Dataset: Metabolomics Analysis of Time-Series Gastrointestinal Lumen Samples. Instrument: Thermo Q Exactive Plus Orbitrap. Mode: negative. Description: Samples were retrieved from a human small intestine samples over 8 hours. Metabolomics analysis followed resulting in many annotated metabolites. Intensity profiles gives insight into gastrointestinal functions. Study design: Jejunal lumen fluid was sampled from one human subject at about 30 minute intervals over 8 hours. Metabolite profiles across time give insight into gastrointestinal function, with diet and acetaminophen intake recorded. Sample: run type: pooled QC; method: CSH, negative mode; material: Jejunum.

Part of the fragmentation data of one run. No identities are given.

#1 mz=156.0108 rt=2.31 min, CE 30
**abundant** 92.0489; 156.0108
**low abundance** 78.9717; 79.9796; 108.9141; 144.0049

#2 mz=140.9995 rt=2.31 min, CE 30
**abundant** 82.4294; 99.9238; 114.0083

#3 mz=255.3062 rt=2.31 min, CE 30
**abundant** 255.2317
**low abundance** 255.1532; 255.1664; 255.2817; 255.2945

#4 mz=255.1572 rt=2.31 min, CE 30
**abundant** 255.2317
**low abundance** 255.2822; 255.2971

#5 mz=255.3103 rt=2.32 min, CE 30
**abundant** 255.2317
**low abundance** 255.1667; 255.3152

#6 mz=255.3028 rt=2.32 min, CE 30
**abundant** 255.2317
**low abundance** 255.1685; 255.2817; 255.2962; 255.3120

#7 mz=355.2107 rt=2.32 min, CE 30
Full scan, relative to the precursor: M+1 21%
**abundant** 98.9703; 255.2319
**less abundant** 78.9640; 256.2349; 257.2385
**low abundance** 258.2504; 259.2538

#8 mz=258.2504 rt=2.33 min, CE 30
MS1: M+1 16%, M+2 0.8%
**abundant** 258.2506
**low abundance** 198.1782

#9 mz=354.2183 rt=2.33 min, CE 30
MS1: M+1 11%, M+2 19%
**abundant** 255.2319; 256.2353
**less abundant** 258.2507

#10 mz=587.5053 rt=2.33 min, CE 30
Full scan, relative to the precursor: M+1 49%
**abundant** 255.2318

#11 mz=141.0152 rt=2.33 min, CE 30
**abundant** 93.1303; 100.5044; 128.7032

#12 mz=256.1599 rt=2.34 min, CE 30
**abundant** 256.2353
**low abundance** 256.3011

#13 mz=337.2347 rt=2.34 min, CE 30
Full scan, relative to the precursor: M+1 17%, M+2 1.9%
**abundant** 255.2318
**less abundant** 337.2346

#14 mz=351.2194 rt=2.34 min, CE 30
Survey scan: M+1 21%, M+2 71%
**abundant** 255.2317

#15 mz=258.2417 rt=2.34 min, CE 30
**abundant** 258.2507
**low abundance** 258.1841

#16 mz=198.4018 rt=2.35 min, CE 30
**abundant** 73.8822; 134.0964; 166.0659

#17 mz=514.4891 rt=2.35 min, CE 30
**abundant** 255.2320; 258.2505
**less abundant** 256.2359; 257.2372
**low abundance** 83.0193; 146.8599; 149.0008; 244.1246; 304.2135

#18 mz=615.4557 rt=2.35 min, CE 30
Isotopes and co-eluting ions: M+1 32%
**abundant** 255.2319; 337.2348; 533.4529

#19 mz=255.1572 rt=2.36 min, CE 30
**abundant** 255.2318
**low abundance** 255.1685; 255.2966; 255.3116

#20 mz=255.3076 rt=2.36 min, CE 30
**abundant** 255.2318
**low abundance** 255.1494; 255.2826; 255.2958

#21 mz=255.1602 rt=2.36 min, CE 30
**abundant** 255.2317
**low abundance** 255.1465; 255.2824; 255.2969

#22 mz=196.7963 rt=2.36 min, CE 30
**abundant** 91.2231; 131.4127; 154.9457

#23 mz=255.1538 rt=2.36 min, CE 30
**abundant** 255.2318
**low abundance** 255.1479; 255.1819; 255.2824; 255.2962

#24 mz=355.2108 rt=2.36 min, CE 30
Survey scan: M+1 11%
**abundant** 98.9703; 255.2318
**less abundant** 256.2348; 257.2380
**low abundance** 78.9643

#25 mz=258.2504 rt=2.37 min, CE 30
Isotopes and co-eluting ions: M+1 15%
**abundant** 258.2508
**low abundance** 258.1867

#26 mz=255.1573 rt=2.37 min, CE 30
**abundant** 255.2317
**low abundance** 255.1669; 255.3154

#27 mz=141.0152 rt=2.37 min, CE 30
**abundant** 82.2209; 118.5074

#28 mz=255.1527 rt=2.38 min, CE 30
**abundant** 255.2318
**low abundance** 255.1678; 255.3144

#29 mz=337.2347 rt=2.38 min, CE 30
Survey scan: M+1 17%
**abundant** 255.2318
**less abundant** 337.2347

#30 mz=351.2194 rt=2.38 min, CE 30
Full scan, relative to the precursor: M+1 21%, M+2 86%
**abundant** 255.2318

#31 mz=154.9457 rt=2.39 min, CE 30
**abundant** 154.9457
**low abundance** 154.9147; 154.9842

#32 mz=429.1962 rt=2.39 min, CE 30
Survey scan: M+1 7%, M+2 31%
**abundant** 154.9458; 172.9563
**less abundant** 255.2319
**low abundance** 201.1197

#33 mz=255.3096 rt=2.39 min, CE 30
**abundant** 196.8013
**less abundant** 255.3114

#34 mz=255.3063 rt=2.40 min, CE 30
**abundant** 255.2318
**low abundance** 255.1685; 255.2959; 255.3128

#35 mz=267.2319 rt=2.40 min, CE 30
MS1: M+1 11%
**abundant** 267.2320
**low abundance** 202.9517

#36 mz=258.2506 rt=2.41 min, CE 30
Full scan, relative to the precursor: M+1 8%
**abundant** 258.2509
**low abundance** 79.1483; 150.1787; 201.1129

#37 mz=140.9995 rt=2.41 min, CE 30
**abundant** 79.0872; 89.8569; 92.4259

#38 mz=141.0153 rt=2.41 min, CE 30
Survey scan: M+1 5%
**abundant** 123.2279; 141.0185

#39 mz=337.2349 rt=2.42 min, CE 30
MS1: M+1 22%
**abundant** 254.9057; 255.2318
**less abundant** 337.2354
**low abundance** 194.9389; 199.2313; 274.8803; 318.8865

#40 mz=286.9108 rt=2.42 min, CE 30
**abundant** 232.9234
**less abundant** 214.9134

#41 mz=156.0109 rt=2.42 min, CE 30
**abundant** 92.0489; 156.0108
**low abundance** 79.9793

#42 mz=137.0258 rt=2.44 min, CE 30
**abundant** 76.9683; 94.9790

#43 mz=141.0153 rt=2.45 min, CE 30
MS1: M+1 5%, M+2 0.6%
**abundant** 85.2850; 87.2161; 134.1705; 141.0185

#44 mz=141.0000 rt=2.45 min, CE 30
**abundant** 141.0195; 141.0442

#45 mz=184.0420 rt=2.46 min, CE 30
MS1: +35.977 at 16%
**abundant** 184.0420
**less abundant** 166.0315
**low abundance** 76.9686; 94.9790

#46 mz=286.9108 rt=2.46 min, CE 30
**abundant** 232.9235
**low abundance** 214.9129

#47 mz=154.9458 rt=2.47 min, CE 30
**abundant** 154.9457
**low abundance** 72.9914; 91.1091; 93.8953

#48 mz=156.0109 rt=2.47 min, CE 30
**abundant** 92.0490; 156.0108
**low abundance** 78.9717; 79.9796

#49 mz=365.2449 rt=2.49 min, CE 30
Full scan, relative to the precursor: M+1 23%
**abundant** 197.7631; 283.2581; 292.8896
**less abundant** 183.0522; 274.8801; 304.2206; 362.2509

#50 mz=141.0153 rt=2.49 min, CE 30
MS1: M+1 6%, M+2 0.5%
**abundant** 107.9693; 122.5700; 134.5702

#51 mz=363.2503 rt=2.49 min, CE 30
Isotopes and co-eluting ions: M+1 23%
**abundant** 281.2474
**less abundant** 363.2504

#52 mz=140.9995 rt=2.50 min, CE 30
**abundant** 91.5884; 100.0579

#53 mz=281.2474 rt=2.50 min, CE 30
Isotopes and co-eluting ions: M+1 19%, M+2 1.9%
**abundant** 281.2473
**low abundance** 281.1527; 281.3050; 281.3211

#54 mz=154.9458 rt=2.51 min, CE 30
**abundant** 154.9457
**low abundance** 72.9914

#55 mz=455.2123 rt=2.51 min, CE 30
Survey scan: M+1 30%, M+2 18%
**abundant** 154.9457; 172.9564
**less abundant** 281.2481

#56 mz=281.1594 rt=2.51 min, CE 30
**abundant** 281.2473
**low abundance** 281.1721; 281.3046; 281.3440

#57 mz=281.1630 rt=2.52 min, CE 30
**abundant** 281.2473
**low abundance** 281.1733; 281.1907; 281.3421

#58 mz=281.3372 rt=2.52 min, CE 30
**abundant** 281.2473
**low abundance** 281.1729; 281.3424

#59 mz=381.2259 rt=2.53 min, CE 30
**abundant** 98.9702; 281.2473
**less abundant** 282.2512; 283.2541
**low abundance** 78.9641

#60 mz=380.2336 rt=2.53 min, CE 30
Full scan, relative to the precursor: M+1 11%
**abundant** 281.2473; 282.2508

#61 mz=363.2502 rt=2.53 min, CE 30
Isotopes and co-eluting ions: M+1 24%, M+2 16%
**abundant** 281.2473
**less abundant** 363.2503

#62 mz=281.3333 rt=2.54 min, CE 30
**abundant** 70.3099

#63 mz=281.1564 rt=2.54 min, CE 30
**abundant** 70.3100

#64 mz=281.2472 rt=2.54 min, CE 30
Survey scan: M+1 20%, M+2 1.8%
**abundant** 281.2473
**low abundance** 281.1749; 281.1907; 281.3234; 281.3368

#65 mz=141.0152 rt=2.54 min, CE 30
**abundant** 77.6792; 98.9550; 109.4582; 123.6387; 141.0184

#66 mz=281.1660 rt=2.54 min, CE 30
**abundant** 281.2473
**low abundance** 281.1504; 281.3051; 281.3224

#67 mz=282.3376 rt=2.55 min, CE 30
**abundant** 70.5608

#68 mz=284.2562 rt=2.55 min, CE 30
**abundant** 284.2567
**low abundance** 71.0623; 71.0674

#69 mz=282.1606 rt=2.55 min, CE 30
**abundant** 70.5609

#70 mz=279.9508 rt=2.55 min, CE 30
**abundant** 70.1446; 83.2477; 120.4739; 201.6880

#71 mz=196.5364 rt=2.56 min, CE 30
**abundant** 72.9721; 73.1703; 85.7511; 105.1561; 107.5473

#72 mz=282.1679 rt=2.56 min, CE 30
**abundant** 282.2508
**low abundance** 282.1770; 282.3239; 282.3438

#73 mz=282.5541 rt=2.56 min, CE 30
**abundant** 70.5608

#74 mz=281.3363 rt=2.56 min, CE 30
**abundant** 70.3100

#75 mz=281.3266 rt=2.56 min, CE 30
**abundant** 281.2473
**low abundance** 281.1549; 281.1714; 281.3201

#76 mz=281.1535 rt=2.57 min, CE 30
**abundant** 281.2474
**low abundance** 281.1549; 281.1714; 281.3203

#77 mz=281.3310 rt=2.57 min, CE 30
**abundant** 70.3099

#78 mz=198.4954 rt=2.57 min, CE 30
**abundant** 140.6443

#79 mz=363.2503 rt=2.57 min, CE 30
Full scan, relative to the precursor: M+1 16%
**abundant** 281.2474
**less abundant** 363.2506

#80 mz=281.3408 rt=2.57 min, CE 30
**abundant** 70.3099

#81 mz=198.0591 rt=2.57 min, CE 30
**abundant** 198.0578
**less abundant** 88.0360; 134.0956; 179.0552

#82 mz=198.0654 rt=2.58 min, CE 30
**abundant** 134.0962

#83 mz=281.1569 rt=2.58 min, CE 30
**abundant** 281.2473
**low abundance** 281.1720; 281.3044; 281.3444

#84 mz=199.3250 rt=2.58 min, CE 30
**abundant** 156.9398

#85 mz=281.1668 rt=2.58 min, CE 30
**abundant** 70.3099

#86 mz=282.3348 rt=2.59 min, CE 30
**abundant** 70.5608

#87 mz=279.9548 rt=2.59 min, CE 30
**abundant** 81.8780; 83.1183; 192.8511

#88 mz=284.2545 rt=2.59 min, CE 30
**abundant** 284.2564
**low abundance** 71.0622; 71.0670

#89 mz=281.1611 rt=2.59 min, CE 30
**abundant** 70.3099

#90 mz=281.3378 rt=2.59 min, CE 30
**abundant** 70.3100

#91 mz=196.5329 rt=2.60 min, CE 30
**abundant** 107.4652; 193.9112

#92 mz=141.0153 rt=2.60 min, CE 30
**abundant** 89.0763; 112.5442

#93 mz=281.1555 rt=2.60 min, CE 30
**abundant** 70.3100

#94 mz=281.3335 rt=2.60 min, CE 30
**abundant** 70.3100; 198.3857

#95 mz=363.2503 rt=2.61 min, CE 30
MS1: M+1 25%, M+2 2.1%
**abundant** 281.2474
**less abundant** 363.2502

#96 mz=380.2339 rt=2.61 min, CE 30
**abundant** 281.2474; 282.2509
**low abundance** 197.1663

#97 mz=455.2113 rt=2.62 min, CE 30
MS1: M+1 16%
**abundant** 154.9458; 172.9564
**less abundant** 281.2479

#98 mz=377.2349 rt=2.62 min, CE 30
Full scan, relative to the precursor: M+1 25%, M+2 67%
**abundant** 281.2474

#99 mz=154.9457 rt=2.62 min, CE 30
**abundant** 154.9457

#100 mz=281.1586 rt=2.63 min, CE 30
**abundant** 70.3100
